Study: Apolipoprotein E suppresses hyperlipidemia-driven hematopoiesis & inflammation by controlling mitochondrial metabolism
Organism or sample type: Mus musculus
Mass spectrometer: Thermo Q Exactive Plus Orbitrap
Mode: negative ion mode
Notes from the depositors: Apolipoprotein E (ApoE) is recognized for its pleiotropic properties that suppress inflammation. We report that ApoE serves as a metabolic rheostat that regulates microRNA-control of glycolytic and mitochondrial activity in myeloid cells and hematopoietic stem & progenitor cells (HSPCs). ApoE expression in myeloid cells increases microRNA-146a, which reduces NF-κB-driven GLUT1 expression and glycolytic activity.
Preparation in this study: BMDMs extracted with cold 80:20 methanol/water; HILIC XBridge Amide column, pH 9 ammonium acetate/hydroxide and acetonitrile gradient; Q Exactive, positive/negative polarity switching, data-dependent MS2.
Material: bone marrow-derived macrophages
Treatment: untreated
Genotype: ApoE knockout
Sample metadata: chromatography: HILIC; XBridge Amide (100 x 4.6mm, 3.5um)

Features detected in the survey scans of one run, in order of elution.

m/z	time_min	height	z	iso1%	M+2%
299.866	8.21	1.7e5	-	-	-
297.869	8.21	1.6e5	-	-	-
239.023	8.21	7.3e4	-	-	-
100.004	8.21	7.2e4	-	-	-
62.021	8.21	5.3e4	-	-	-
158.939	8.24	3.9e5	-	-	-
126.905	8.24	3.3e5	-	-	-
176.093	8.24	2.5e5	-	-	-
98.967	8.24	2.2e5	-	-	-
130.083	8.24	1.4e5	-	-	-
141.012	8.24	1.3e5	-	-	-
216.132	8.24	1.1e5	-	-	-
128.032	8.24	1.0e5	-	-	-
143.054	8.24	6.5e4	-	-	-
111.009	8.24	5.2e4	-	-	-
121.031	8.27	4.7e5	-	-	-
135.971	8.27	2.7e5	-	-	-
125.900	8.27	1.7e5	-	-	-
114.936	8.27	1.0e5	-	-	-
215.024	8.30	4.0e5	3	33	-
156.001	8.30	3.0e5	-	-	-
160.936	8.30	1.3e5	-	-	-
114.921	8.30	8.6e4	-	-	-
163.024	8.30	6.8e4	-	-	-
283.264	8.33	6.2e5	-	-	-
156.005	8.33	1.3e5	-	-	-
217.021	8.33	1.2e5	-	-	-
232.010	8.33	1.2e5	-	-	-
149.995	8.33	9.9e4	-	-	-
255.233	8.35	8.4e5	-	-	-
215.022	8.35	6.0e5	-	-	-
283.030	8.35	2.5e5	-	-	-
215.047	8.35	2.3e5	-	-	-
277.033	8.35	1.8e5	-	-	-
281.249	8.35	1.4e5	-	-	-
120.035	8.35	1.4e5	-	-	-
125.024	8.35	1.4e5	-	-	-
157.123	8.35	1.3e5	-	-	-
214.917	8.35	1.1e5	-	-	-
214.703	8.35	9.5e4	-	-	-
179.048	8.35	8.3e4	-	-	-
325.077	8.35	7.2e4	-	-	-
269.212	8.35	6.1e4	-	-	-
217.117	8.35	5.9e4	-	-	-
129.092	8.35	5.5e4	-	-	-
217.145	8.35	5.0e4	-	-	-
242.052	8.38	4.9e5	-	-	-
215.019	8.38	1.9e5	-	-	-
141.023	8.38	1.4e5	-	-	-
214.381	8.38	1.2e5	-	-	-
179.065	8.38	8.4e4	-	-	-
132.038	8.38	6.4e4	-	-	-
216.945	8.38	6.4e4	-	-	-
65.998	8.38	5.0e4	-	-	-
102.028	8.38	4.8e4	-	-	-
367.106	8.41	1.1e6	1	16	-
239.077	8.41	8.5e5	1	9	-
366.110	8.41	2.8e5	-	-	-
205.053	8.41	2.2e5	-	-	-
299.099	8.41	1.6e5	-	-	-
337.055	8.41	1.1e5	-	-	-
227.202	8.41	7.1e4	-	-	-
282.033	8.41	6.6e4	-	-	-
261.060	8.41	6.6e4	-	-	-
321.081	8.41	5.8e4	-	-	-
204.056	8.41	5.4e4	-	-	-
270.091	8.41	4.9e4	-	-	-
97.029	8.41	4.4e4	-	-	-
71.014	8.44	1.0e6	-	-	-
360.130	8.44	8.4e5	1	14	-
215.041	8.44	5.5e5	-	-	-
253.999	8.44	3.6e5	-	-	-
124.040	8.44	2.2e5	-	-	-
180.074	8.44	1.7e5	-	-	-
215.050	8.44	1.3e5	-	-	-
263.058	8.44	1.3e5	-	-	-
215.685	8.44	1.1e5	-	-	-
88.012	8.44	8.1e4	-	-	-
180.002	8.44	6.8e4	-	-	-
307.084	8.44	6.4e4	-	-	-
177.092	8.44	6.3e4	-	-	-
75.011	8.44	6.0e4	-	-	-
262.070	8.47	5.5e5	-	-	-
324.094	8.47	4.0e5	-	-	-
238.025	8.47	3.1e5	-	-	-
194.046	8.47	2.3e5	-	-	-
116.078	8.47	2.2e5	-	-	-
210.004	8.47	2.1e5	-	-	-
157.011	8.47	1.8e5	-	-	-
479.161	8.47	1.2e5	-	-	-
383.123	8.47	1.2e5	-	-	-
157.014	8.47	1.1e5	-	-	-
132.030	8.47	1.0e5	-	-	-
134.976	8.47	8.3e4	-	-	-
685.206	8.47	8.3e4	-	-	-
253.217	8.47	6.9e4	-	-	-
119.050	8.47	6.2e4	-	-	-
214.386	8.47	5.2e4	-	-	-
103.004	8.47	5.2e4	-	-	-
157.087	8.49	3.2e5	-	-	-
